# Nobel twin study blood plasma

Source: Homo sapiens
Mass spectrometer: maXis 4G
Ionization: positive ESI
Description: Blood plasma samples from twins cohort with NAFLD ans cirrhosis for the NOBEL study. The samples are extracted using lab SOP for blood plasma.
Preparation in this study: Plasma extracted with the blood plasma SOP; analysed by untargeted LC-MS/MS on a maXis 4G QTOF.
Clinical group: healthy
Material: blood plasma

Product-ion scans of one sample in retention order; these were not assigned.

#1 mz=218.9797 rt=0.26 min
# Low abundance
122.9753; 149.9825
# Less abundant
85.0098; 92.9596; 104.0831; 112.9980; 134.0442; 150.8995; 150.9908; 158.9335; 159.0275; 159.9993; 173.9771; 177.0242; 202.9981
# Abundant
82.9272; 90.9575; 162.0151

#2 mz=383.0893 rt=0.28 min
# Low abundance
134.9929; 138.8966; 140.8913; 200.8434; 204.0411; 208.8770; 210.0372; 221.0451; 254.8084; 256.8021; 266.8329
# Less abundant
80.9422; 82.9384; 149.0076; 196.8513; 198.8468; 206.8791
# Abundant
203.0390

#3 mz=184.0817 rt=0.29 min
# Low abundance
80.9418; 82.0674; 96.0451; 123.0705; 126.0795; 137.0542; 137.0704; 166.9867; 167.0345; 168.0883
# Less abundant
123.0345; 143.0220; 159.9585; 165.0449
# Abundant
125.0123; 184.0814

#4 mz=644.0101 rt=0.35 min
# Low abundance
134.9996; 180.8945; 184.9819; 191.0434; 191.0860; 196.8690; 204.0726; 226.0558; 271.9627; 308.9641; 312.8684; 340.8752; 361.9886; 408.8530
# Less abundant
149.0175; 164.9207; 203.0529
# Abundant
644.0109

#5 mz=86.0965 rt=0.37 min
# Less abundant
84.0439
# Abundant
86.0967

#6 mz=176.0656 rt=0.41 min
# Low abundance
84.9573
# Less abundant
83.0203; 97.0280; 116.0741; 116.9903; 120.0536; 131.0792; 133.0372; 139.9995; 140.0785; 143.0209; 150.9684; 156.9846; 158.0936; 159.0409; 159.0775; 160.1033
# Abundant
176.0650

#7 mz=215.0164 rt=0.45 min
# Less abundant
96.9208; 105.0707; 118.0900; 127.0360; 128.0246; 132.0966; 137.0301; 146.9638; 149.9385; 155.1193; 173.0294; 186.9801; 190.9697; 191.0235; 192.0426; 193.0020; 213.1064
# Abundant
215.0197

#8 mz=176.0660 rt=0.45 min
# Less abundant
84.9625; 87.0053; 97.0993; 106.9927; 112.0810; 115.0879; 115.9570; 117.0761; 118.0844; 128.9431; 129.0146; 130.0957; 146.9987; 158.0988; 159.0736; 165.0055; 172.9020
# Abundant
176.0654

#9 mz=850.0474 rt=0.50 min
# Less abundant
155.9842; 203.0508; 210.9149; 213.0008; 226.0214; 246.9219; 256.9670; 258.8199; 284.9030; 403.9955; 434.9313; 473.9107; 524.9748; 528.5798; 655.9645
# Abundant
808.0016; 809.0095; 850.0400

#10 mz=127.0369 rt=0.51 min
# Less abundant
80.9935; 84.9605; 85.0698; 97.0263; 108.9169; 109.0292
# Abundant
127.0362

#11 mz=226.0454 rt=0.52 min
# Less abundant
80.9474; 87.0992; 102.9714; 109.1039; 114.9612; 120.0736; 121.0850; 123.0783; 127.0366; 143.1122; 163.0256; 168.0901; 182.0629; 185.9966; 207.0179; 207.0525; 207.9886
# Abundant
226.0473

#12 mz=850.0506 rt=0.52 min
# Less abundant
200.0396; 227.9230; 297.9284; 299.9226; 319.9335; 391.9990; 431.9536; 468.9240; 543.9604; 594.0284; 666.5459; 677.0165; 724.3250; 807.9335; 809.0052; 810.0396
# Abundant
675.9919; 808.0019

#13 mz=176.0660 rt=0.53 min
# Low abundance
106.9885
# Less abundant
84.9636; 92.8993; 113.0697; 114.0572; 115.0357; 115.9587; 119.0365; 130.0670; 133.9274; 159.0590
# Abundant
116.0692; 176.0688

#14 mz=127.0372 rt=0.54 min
# Less abundant
86.9559; 95.9507; 97.0264; 105.0763
# Abundant
84.9597; 127.0366

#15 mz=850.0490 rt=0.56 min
# Less abundant
147.0411; 176.0638; 191.0363; 194.9568; 203.0456; 210.0549; 226.0471; 236.9629; 248.9221; 287.0201; 407.0625; 429.9489; 559.9488; 684.9694; 745.7545; 808.9944; 809.0403
# Abundant
807.9983

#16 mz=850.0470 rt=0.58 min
# Less abundant
130.0005; 176.0690; 194.9720; 203.0504; 214.9860; 226.0516; 232.0586; 238.9622; 241.9661; 246.9182; 258.9213; 302.8928; 312.0493; 328.9745; 675.9884; 693.9940; 809.0147
# Abundant
807.9948

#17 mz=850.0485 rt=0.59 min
# Less abundant
134.9955; 155.0021; 164.9199; 191.0430; 203.0492; 248.9114; 256.9607; 277.9289; 299.9240; 372.1115; 501.0374; 552.7228; 575.9764; 631.6582; 809.0130; 850.0507
# Abundant
176.0628; 808.0046

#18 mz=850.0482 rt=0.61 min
# Less abundant
175.9874; 192.0407; 203.0536; 225.0485; 226.0444; 245.9409; 247.9285; 248.9200; 299.9228; 488.7226; 543.9678; 563.9676; 603.9655; 675.9868; 687.4143; 809.0040; 850.0398
# Abundant
808.0034

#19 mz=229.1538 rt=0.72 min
# Less abundant
86.0972; 106.9806; 116.0700; 125.9849; 127.9718; 132.1039; 142.0835; 142.9987; 161.0100; 163.0307; 174.9916; 176.9863; 193.0039; 197.0402; 211.8394; 221.1208
# Abundant
84.9586; 229.1569

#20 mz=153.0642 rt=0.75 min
# Abundant
90.9452; 95.0836; 106.9936; 110.9729; 111.0432; 122.0167; 129.0462; 131.9761; 133.9276; 136.0398

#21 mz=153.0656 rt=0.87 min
# Low abundance
125.0971
# Less abundant
81.0689; 92.0500; 97.9280; 108.9882; 125.0618; 128.9858; 136.0386; 140.9514; 142.0499
# Abundant
153.0625

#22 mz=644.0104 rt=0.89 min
# Low abundance
220.8848; 364.9064; 367.0719; 500.8597; 528.1444
# Less abundant
227.0766; 323.0504; 324.9934; 344.9262; 350.8847; 394.9039; 427.3732; 449.7031; 476.5366; 492.0935; 494.9767; 501.0097
# Abundant
644.0113

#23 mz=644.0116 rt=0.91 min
# Low abundance
266.0360; 384.8244; 466.0073; 532.0469; 625.0847
# Less abundant
182.0257; 210.0499; 289.0771; 342.0658; 405.0454; 494.9678; 520.9487; 522.9792; 549.9241; 582.9444
# Abundant
644.0145

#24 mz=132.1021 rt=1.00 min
# Less abundant
75.0229; 113.9664
# Abundant
86.0970; 103.0541; 132.1042

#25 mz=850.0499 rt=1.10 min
# Less abundant
165.9474; 212.9180; 227.0755; 264.9644; 301.8456; 311.9495; 341.0436; 425.9843; 655.4850; 672.8843; 675.9781; 685.9957; 707.4811; 718.8467; 808.0592; 809.0036; 850.0533
# Abundant
807.9986

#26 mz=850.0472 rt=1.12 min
# Less abundant
80.9491; 243.9364; 247.9320; 299.0069; 320.9742; 357.9418; 440.7930; 449.8972; 454.6642; 523.9548; 575.8779; 589.8917; 602.8880; 644.0159; 693.9807; 809.0211; 850.0597
# Abundant
807.9996

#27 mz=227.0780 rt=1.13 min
# Less abundant
82.9462; 100.9900; 103.0540; 121.0813; 122.0544; 125.9905; 132.0524; 138.8591; 143.9850; 149.0532; 154.9418; 183.1448; 190.0944; 192.0474; 193.1239
# Abundant
84.9614; 120.0793; 166.0854

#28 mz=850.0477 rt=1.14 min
# Less abundant
149.9511; 175.9906; 227.0823; 261.0573; 288.0150; 299.9341; 317.9093; 320.9324; 385.9199; 489.0618; 494.9989; 578.1495; 629.5439; 677.9594; 764.2200; 808.9924; 850.0490
# Abundant
808.0007

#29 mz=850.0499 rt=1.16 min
# Less abundant
165.9397; 201.9666; 223.9320; 224.9612; 236.9623; 240.9283; 276.9693; 281.9035; 359.9505; 391.9391; 481.0824; 518.4160; 625.8802; 675.9598; 808.9577; 810.0059; 850.0464
# Abundant
807.9993

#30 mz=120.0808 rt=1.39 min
# Low abundance
100.9175
# Less abundant
77.0065; 79.0209; 79.0770; 96.9976; 97.9970; 102.9729; 105.0403
# Abundant
120.0826
